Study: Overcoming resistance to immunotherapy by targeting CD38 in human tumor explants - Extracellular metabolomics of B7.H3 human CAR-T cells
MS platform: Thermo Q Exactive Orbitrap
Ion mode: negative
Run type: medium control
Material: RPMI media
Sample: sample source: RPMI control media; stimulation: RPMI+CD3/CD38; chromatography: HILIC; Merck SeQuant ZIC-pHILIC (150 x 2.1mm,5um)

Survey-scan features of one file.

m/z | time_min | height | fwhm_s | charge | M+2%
373.884 | 17.80 | 4.6e5 | 16 | - | -
454.351 | 17.82 | 1.6e6 | 25 | 2 | -
188.956 | 17.82 | 1.1e6 | 36 | - | -
376.906 | 17.82 | 1.0e6 | 21 | - | -
123.971 | 17.82 | 9.9e5 | 26 | - | -
830.737 | 17.82 | 9.9e5 | 21 | - | -
323.904 | 17.82 | 9.2e5 | 7 | - | -
667.283 | 17.82 | 8.6e5 | 24 | - | -
780.749 | 17.82 | 7.4e5 | 10 | - | -
481.856 | 17.82 | 3.4e5 | 10 | - | -
294.920 | 17.84 | 1.4e6 | 14 | - | -
334.912 | 17.84 | 1.2e6 | 31 | - | -
162.969 | 17.84 | 1.1e6 | 32 | - | -
314.918 | 17.84 | 8.0e5 | 24 | - | -
687.281 | 17.84 | 6.4e5 | 7 | - | -
814.238 | 17.85 | 1.0e6 | 7 | - | -
739.428 | 17.85 | 7.7e5 | 22 | - | -
82.975 | 17.85 | 7.7e5 | 13 | - | -
334.869 | 17.85 | 6.4e5 | 11 | - | -
139.994 | 17.85 | 5.8e5 | 8 | - | -
141.981 | 17.85 | 3.0e5 | 5 | - | -
168.973 | 17.89 | 3.7e5 | 13 | - | -
98.024 | 17.89 | 3.0e5 | 9 | - | -
724.088 | 17.91 | 9.9e5 | 6 | - | -
808.061 | 17.91 | 9.6e5 | 6 | - | -
747.746 | 17.91 | 7.4e5 | 8 | - | -
865.374 | 17.91 | 6.4e5 | 9 | - | -
936.015 | 17.91 | 6.3e5 | 6 | - | -
185.975 | 17.91 | 3.6e5 | 21 | - | -
211.952 | 17.91 | 3.5e5 | 7 | - | -
885.696 | 17.93 | 1.4e6 | 8 | - | -
938.677 | 17.93 | 1.4e6 | 7 | - | -
190.943 | 17.93 | 1.1e6 | 37 | - | -
830.050 | 17.93 | 1.0e6 | 7 | - | -
821.724 | 17.93 | 7.4e5 | 8 | - | -
800.230 | 17.93 | 5.1e5 | 7 | 2 | -
914.695 | 17.93 | 3.8e5 | 9 | - | -
127.051 | 17.93 | 3.2e5 | 18 | - | -
162.977 | 17.93 | 2.8e5 | 6 | - | -
852.713 | 17.95 | 1.7e6 | 8 | - | -
832.713 | 17.95 | 1.6e6 | 9 | 1 | -
905.692 | 17.95 | 1.3e6 | 8 | - | -
958.677 | 17.95 | 1.0e6 | 10 | - | -
727.250 | 17.95 | 8.7e5 | 6 | 2 | -
82.975 | 17.95 | 6.4e5 | 16 | - | -
914.025 | 17.95 | 5.8e5 | 6 | - | -
768.741 | 17.95 | 4.8e5 | 7 | - | -
779.732 | 17.97 | 2.9e6 | 8 | 1 | -
587.797 | 17.97 | 2.4e6 | 8 | 1 | -
799.728 | 17.97 | 2.0e6 | 10 | - | -
342.882 | 17.97 | 1.6e6 | 11 | - | -
409.356 | 17.97 | 1.5e6 | 10 | - | -
807.715 | 17.97 | 1.1e6 | 6 | - | -
534.814 | 17.97 | 9.6e5 | 9 | - | -
674.269 | 17.97 | 9.3e5 | 8 | 2 | -
662.775 | 17.97 | 9.3e5 | 9 | - | -
670.762 | 17.97 | 8.7e5 | 9 | - | -
860.699 | 17.97 | 6.6e5 | 6 | - | -
694.266 | 17.97 | 6.3e5 | 7 | 2 | -
688.764 | 17.97 | 6.3e5 | 7 | - | -
747.246 | 17.97 | 6.2e5 | 8 | - | -
780.234 | 17.97 | 5.9e5 | 5 | 2 | -
554.812 | 17.97 | 4.1e5 | 5 | - | -
682.256 | 17.97 | 3.5e5 | 9 | - | -
150.962 | 17.97 | 2.9e5 | 14 | - | -
461.836 | 17.99 | 2.6e6 | 9 | 1 | -
668.763 | 17.99 | 1.7e6 | 10 | - | -
356.374 | 17.99 | 1.2e6 | 10 | - | -
376.370 | 17.99 | 1.1e6 | 9 | - | -
924.682 | 17.99 | 9.1e5 | 8 | - | -
893.684 | 17.99 | 7.7e5 | 6 | - | -
568.303 | 17.99 | 7.2e5 | 6 | 2 | -
913.679 | 17.99 | 7.1e5 | 5 | - | -
621.286 | 17.99 | 7.1e5 | 9 | - | -
774.729 | 17.99 | 6.9e5 | 8 | - | -
880.694 | 17.99 | 5.6e5 | 8 | - | -
629.273 | 17.99 | 4.8e5 | 6 | - | -
986.659 | 17.99 | 4.2e5 | 5 | - | -
681.755 | 18.01 | 2.4e6 | 6 | 1 | -
648.767 | 18.01 | 2.2e6 | 7 | 1 | -
701.750 | 18.01 | 2.1e6 | 7 | 1 | -
575.788 | 18.01 | 1.9e6 | 7 | 1 | -
500.823 | 18.01 | 1.5e6 | 11 | - | -
754.734 | 18.01 | 1.4e6 | 7 | - | -
787.719 | 18.01 | 1.2e6 | 7 | 1 | -
641.282 | 18.01 | 7.5e5 | 8 | - | -
708.757 | 18.01 | 4.8e5 | 7 | - | -
100.989 | 18.01 | 3.4e5 | 11 | - | -
901.670 | 18.01 | 3.3e5 | 6 | - | -
595.784 | 18.03 | 1.8e6 | 7 | 1 | -
656.754 | 18.03 | 1.4e6 | 7 | 1 | -
636.758 | 18.03 | 1.3e6 | 7 | 1 | -
742.721 | 18.03 | 1.3e6 | 8 | - | -
603.771 | 18.03 | 1.2e6 | 7 | - | -
709.736 | 18.03 | 1.2e6 | 6 | - | -
689.742 | 18.03 | 1.2e6 | 9 | 1 | -
762.721 | 18.03 | 8.0e5 | 7 | - | -
697.728 | 18.03 | 7.7e5 | 8 | - | -
417.343 | 18.03 | 7.4e5 | 9 | - | -
795.706 | 18.03 | 6.8e5 | 6 | - | -
